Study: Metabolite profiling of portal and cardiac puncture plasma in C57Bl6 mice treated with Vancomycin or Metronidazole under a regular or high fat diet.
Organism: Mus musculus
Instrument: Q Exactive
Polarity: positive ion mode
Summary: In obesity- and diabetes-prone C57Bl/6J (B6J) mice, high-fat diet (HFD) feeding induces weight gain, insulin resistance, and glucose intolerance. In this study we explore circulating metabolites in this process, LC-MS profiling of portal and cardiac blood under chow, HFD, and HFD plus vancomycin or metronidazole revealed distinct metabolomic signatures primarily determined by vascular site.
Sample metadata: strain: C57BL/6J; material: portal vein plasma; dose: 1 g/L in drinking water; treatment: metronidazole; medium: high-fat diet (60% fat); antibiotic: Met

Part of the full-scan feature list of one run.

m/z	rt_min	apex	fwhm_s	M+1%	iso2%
123.078	0.33	2.9e7	1	-	-
124.085	0.33	7.8e6	1	-	-
140.999	0.33	4.8e6	2	6	3
214.088	0.34	9.1e7	3	10	4
139.122	0.34	6.9e6	2	-	-
158.026	0.35	8.6e6	2	6	4
231.115	0.36	3.9e6	3	-	-
74.096	0.36	4.2e7	2	-	-
102.127	0.36	1.6e7	2	8	-
74.096	0.39	1.6e7	3	-	-
250.036	1.06	3.8e6	7	8	4
265.002	1.20	3.7e6	7	-	-
369.349	1.53	2.5e7	8	29	-
690.612	1.54	5.3e6	8	52	14
531.271	1.57	1.1e7	3	34	7
654.327	1.57	7.3e6	5	33	7
548.298	1.58	8.9e6	3	36	7
429.370	1.58	1.2e7	4	31	5
558.396	1.60	3.9e6	4	-	-
530.366	1.62	4.1e7	4	31	6
432.329	1.62	4.8e6	4	24	4
718.468	1.62	4.5e6	4	42	10
415.303	1.62	4.1e6	4	-	-
516.351	1.63	5.8e6	3	33	-
484.251	1.63	5.6e6	3	26	5
502.335	1.63	1.7e7	3	27	3
488.319	1.63	5.2e6	7	29	-
776.508	1.64	9.9e6	3	45	12
474.303	1.64	4.6e6	3	24	-
690.436	1.64	3.6e6	3	41	10
748.477	1.66	5.2e6	3	45	11
576.407	1.67	5.6e6	4	34	8
562.391	1.67	4.9e6	3	30	7
476.319	1.67	3.9e6	4	28	-
369.349	1.68	4.7e7	3	29	4
462.303	1.69	4.1e7	3	25	4
445.277	1.69	4.1e7	3	24	4
531.350	1.69	2.4e7	3	32	5
427.266	1.69	1.1e7	3	23	3
548.376	1.70	7.1e7	4	31	6
513.339	1.70	9.0e6	4	31	6
634.447	1.70	5.8e6	4	41	9
534.361	1.70	1.5e7	3	29	6
389.266	1.70	8.5e6	3	26	-
448.288	1.70	7.4e6	3	24	4
431.261	1.70	6.6e6	3	14	-
371.255	1.70	4.7e6	3	27	-
517.334	1.70	4.1e6	3	-	-
434.272	1.71	1.9e7	3	23	5
417.245	1.71	8.3e6	3	21	-
520.345	1.72	8.9e7	3	29	6
503.319	1.72	1.1e7	3	25	7
485.308	1.72	2.5e7	4	28	5
460.287	1.72	2.4e7	5	27	-
606.417	1.72	1.1e7	4	36	9
489.303	1.72	7.5e6	3	22	-
525.301	1.72	3.8e6	4	30	8
506.330	1.73	2.5e7	3	27	6
446.271	1.73	1.1e7	3	24	-
420.256	1.73	7.8e6	3	25	4
471.292	1.73	6.6e6	3	26	5
403.230	1.73	7.6e6	3	15	-
432.256	1.74	1.6e7	3	23	-
406.241	1.74	6.9e6	3	20	-
389.214	1.74	6.6e6	3	18	-
492.314	1.74	4.5e7	3	26	5
457.276	1.74	1.2e7	3	22	-
475.287	1.74	9.5e6	3	22	5
578.386	1.75	5.8e6	3	34	6
478.298	1.75	2.4e7	3	26	5
303.214	1.75	1.5e7	3	19	2
443.261	1.75	1.2e7	4	23	-
285.204	1.75	1.2e7	3	17	-
418.240	1.75	6.7e6	3	24	-
404.224	1.76	6.1e6	3	24	-
447.256	1.76	3.8e6	3	25	-
289.199	1.76	1.9e7	3	17	1
241.178	1.76	4.8e6	5	16	-
464.282	1.77	2.0e7	3	23	5
271.188	1.77	1.2e7	3	15	-
429.245	1.77	1.1e7	3	22	-
259.188	1.78	1.2e7	4	17	-
450.267	1.78	9.7e6	3	25	5
415.229	1.78	5.5e6	3	21	-
275.183	1.79	4.0e8	3	15	1
257.173	1.79	2.8e8	3	15	1
361.256	1.79	1.0e8	3	20	3
343.245	1.79	9.9e7	3	19	3
171.101	1.79	2.3e7	3	11	-
292.210	1.79	1.8e7	3	17	-
239.163	1.79	3.9e6	4	17	-
387.199	1.79	3.7e6	4	-	-
189.111	1.79	1.2e7	3	12	-
436.251	1.79	6.8e6	3	23	-
125.095	1.79	6.5e6	4	10	-
401.214	1.79	5.5e6	4	21	-
383.238	1.79	9.1e6	3	24	4
297.165	1.80	1.4e7	3	16	-
415.209	1.81	1.0e8	11	25	4
347.240	1.81	1.1e7	3	18	5
